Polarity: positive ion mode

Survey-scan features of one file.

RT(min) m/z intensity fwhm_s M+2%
15.90 644.618 4.8e1 7 -
15.90 628.588 3.8e1 5 -
15.90 589.561 3.7e1 5 -
15.90 599.536 2.8e1 6 -
15.90 528.555 2.6e1 5 -
15.90 507.267 2.5e1 6 -
15.90 464.417 1.8e1 4 -
15.90 136.028 1.6e1 7 -
15.90 453.790 1.6e1 5 -
15.90 557.499 1.5e1 8 -
15.90 928.263 1.4e1 3 -
15.91 581.593 5.2e1 9 -
15.91 494.479 3.5e1 20 -
15.91 663.676 3.2e1 3 -
15.91 692.707 3.0e1 4 -
15.91 687.664 2.6e1 7 -
15.91 443.342 1.7e1 3 -
15.91 548.527 6.0e1 16 -
15.91 664.677 5.5e1 9 -
15.91 534.515 4.8e1 6 -
15.91 702.711 2.9e1 4 -
15.91 486.500 1.4e1 6 -
15.91 110.019 1.3e1 6 -
15.91 585.633 1.3e1 6 -
15.91 756.760 1.2e1 5 -
15.92 631.596 3.3e1 6 -
15.92 611.633 3.0e1 4 -
15.92 511.515 2.8e1 8 -
15.92 699.644 1.9e1 3 -
15.92 115.969 1.5e1 7 -
15.93 141.987 5.4e1 10 -
15.93 644.625 4.9e1 10 -
15.93 574.548 4.9e1 4 -
15.93 512.531 4.3e1 8 -
15.93 182.196 2.9e1 14 -
15.93 186.982 2.6e1 4 -
15.93 559.513 2.0e1 5 -
15.93 138.981 1.3e1 5 -
15.93 668.729 1.2e1 5 -
15.94 674.661 4.3e1 5 -
15.94 603.569 3.6e1 6 -
15.94 625.653 3.1e1 4 -
15.94 555.578 3.0e1 4 -
15.94 649.668 2.8e1 4 -
15.94 384.358 2.5e1 9 -
15.94 165.992 1.8e1 4 -
15.94 105.956 1.4e1 12 -
15.94 449.387 1.3e1 10 -
15.95 602.577 5.9e1 14 -
15.95 453.806 1.7e1 7 -
15.95 747.749 9.1e0 4 -
15.96 534.506 4.8e1 3 -
15.96 526.546 4.6e1 5 -
15.96 140.996 4.4e1 6 -
15.96 569.603 4.4e1 4 -
15.96 518.469 2.4e1 3 -
15.96 407.345 2.0e1 4 -
15.96 667.706 1.9e1 7 -
15.96 464.404 1.6e1 5 -
15.96 171.153 1.0e1 4 -
15.97 563.536 4.1e1 3 -
15.97 182.193 2.9e1 5 -
15.97 547.509 2.7e1 4 -
15.97 669.623 2.7e1 5 -
15.97 528.573 1.9e1 5 -
15.97 543.439 1.2e1 3 -
15.97 646.635 6.1e1 11 -
15.97 605.589 5.2e1 6 -
15.97 526.539 5.2e1 15 -
15.97 508.486 4.2e1 10 -
15.97 670.632 3.6e1 4 -
15.97 570.602 2.9e1 6 -
15.97 732.734 1.9e1 7 -
15.98 548.533 6.0e1 3 -
15.98 664.663 5.0e1 5 -
15.98 537.523 4.4e1 6 -
15.98 609.621 4.3e1 5 -
15.98 617.599 3.4e1 8 -
15.98 629.579 2.8e1 4 -
15.98 653.685 2.4e1 4 -
15.98 720.728 2.3e1 6 -
15.98 682.648 2.2e1 4 -
15.98 112.091 1.1e1 6 -
15.99 581.585 5.5e1 4 -
15.99 243.890 5.4e1 22 -
15.99 635.644 4.3e1 7 -
15.99 589.566 3.7e1 4 -
15.99 647.649 3.5e1 8 -
15.99 675.675 3.4e1 6 -
15.99 558.500 3.1e1 6 -
15.99 165.995 1.7e1 6 -
16.00 577.560 5.3e1 28 -
16.00 532.501 2.7e1 7 -
16.00 103.959 2.2e1 15 -
16.00 523.367 1.4e1 7 -
16.00 149.025 9.3e0 6 -
16.01 623.630 4.8e1 15 -
16.01 546.509 3.6e1 3 -
16.01 544.498 2.2e1 7 -
16.01 284.920 1.8e1 6 -
16.02 630.604 6.1e1 38 -
16.02 591.575 4.8e1 6 -
16.02 614.570 4.4e1 5 -
16.02 666.703 4.1e1 8 -
16.02 600.553 3.8e1 6 -
16.02 523.511 3.2e1 14 -
16.02 611.638 3.1e1 11 -
16.02 689.673 2.6e1 3 -
16.02 313.249 2.5e1 5 -
16.02 470.480 2.0e1 8 -
16.02 217.109 1.9e1 5 -
16.02 647.471 1.1e1 4 -
16.02 649.651 4.5e1 5 -
16.02 690.684 3.2e1 3 -
16.02 498.512 3.0e1 7 -
16.02 101.508 2.1e1 8 -
16.02 687.675 2.1e1 4 -
16.03 595.598 4.7e1 6 -
16.03 560.536 4.2e1 4 -
16.03 629.591 3.3e1 4 -
16.03 507.280 2.0e1 3 -
16.03 697.626 1.5e1 5 -
16.03 358.274 9.1e0 3 -
16.04 579.576 6.1e1 7 -
16.04 574.539 5.8e1 20 -
16.04 616.599 5.4e1 5 -
16.04 628.594 3.8e1 5 -
16.04 539.545 3.7e1 14 -
16.04 141.985 3.4e1 7 -
16.04 556.578 3.2e1 4 -
16.04 613.549 2.4e1 7 -
16.04 100.014 2.1e1 17 -
16.05 652.680 4.9e1 7 -
16.05 642.612 4.0e1 4 -
16.05 626.583 2.5e1 4 -
16.05 708.731 2.3e1 6 -
16.05 408.364 2.0e1 3 -
16.05 341.279 1.5e1 6 -
16.05 138.981 1.2e1 3 -
16.05 768.716 9.4e0 6 -
16.06 596.622 5.7e1 5 -
16.06 549.523 3.4e1 13 -
16.06 657.618 3.3e1 4 -
16.06 186.987 3.0e1 10 -
16.06 482.486 2.8e1 5 -
16.06 587.547 2.7e1 12 -
16.06 339.352 2.5e1 18 -
16.06 681.609 1.3e1 4 -
16.07 581.597 5.0e1 6 -
16.07 635.635 4.6e1 4 -
16.07 575.539 4.2e1 3 -
16.07 508.493 4.1e1 3 -
16.07 649.660 3.8e1 3 -
16.07 573.512 3.2e1 6 -
16.07 673.652 2.9e1 8 -
16.07 705.705 2.9e1 6 -
16.07 701.689 2.2e1 7 -
16.07 699.641 2.1e1 8 -
16.08 601.554 4.1e1 6 -
16.08 639.667 3.2e1 4 -
16.08 671.632 2.5e1 2 -
16.08 354.385 2.0e1 4 -
16.08 484.483 1.8e1 5 -
16.08 217.114 1.8e1 6 -
16.08 101.512 1.7e1 7 -
16.08 743.666 1.4e1 5 -
16.08 520.496 3.9e1 7 -
16.08 656.625 3.8e1 10 -
16.08 223.993 2.8e1 8 -
16.08 556.591 2.8e1 5 -
16.08 528.562 2.5e1 6 -
16.08 142.991 2.0e1 7 -
16.08 517.458 1.5e1 8 -
16.09 579.572 5.8e1 9 -
16.09 644.613 5.7e1 11 -
16.09 664.669 5.3e1 3 -
16.09 510.508 5.1e1 10 -
16.09 413.277 3.0e1 4 -
16.09 712.699 2.5e1 5 -
16.09 584.524 2.4e1 5 -
16.09 384.364 1.8e1 4 -
16.09 531.388 1.1e1 5 -
16.10 662.659 5.7e1 4 -
16.10 678.690 5.5e1 14 -
16.10 542.565 3.4e1 8 -
16.10 643.619 2.8e1 7 -
16.10 401.287 2.0e1 6 -
16.10 217.107 1.6e1 6 -
16.10 664.493 1.0e1 5 -
16.11 658.636 4.5e1 4 -
16.11 631.611 3.5e1 3 -
16.11 927.258 2.3e1 3 -
16.11 726.690 2.1e1 4 -
16.11 740.684 2.0e1 8 -
16.11 495.486 1.9e1 8 -
16.11 171.156 1.4e1 4 -
16.12 602.571 5.9e1 12 -
16.12 621.617 5.8e1 13 -
16.12 406.342 5.3e1 6 -
16.12 688.672 3.6e1 4 -
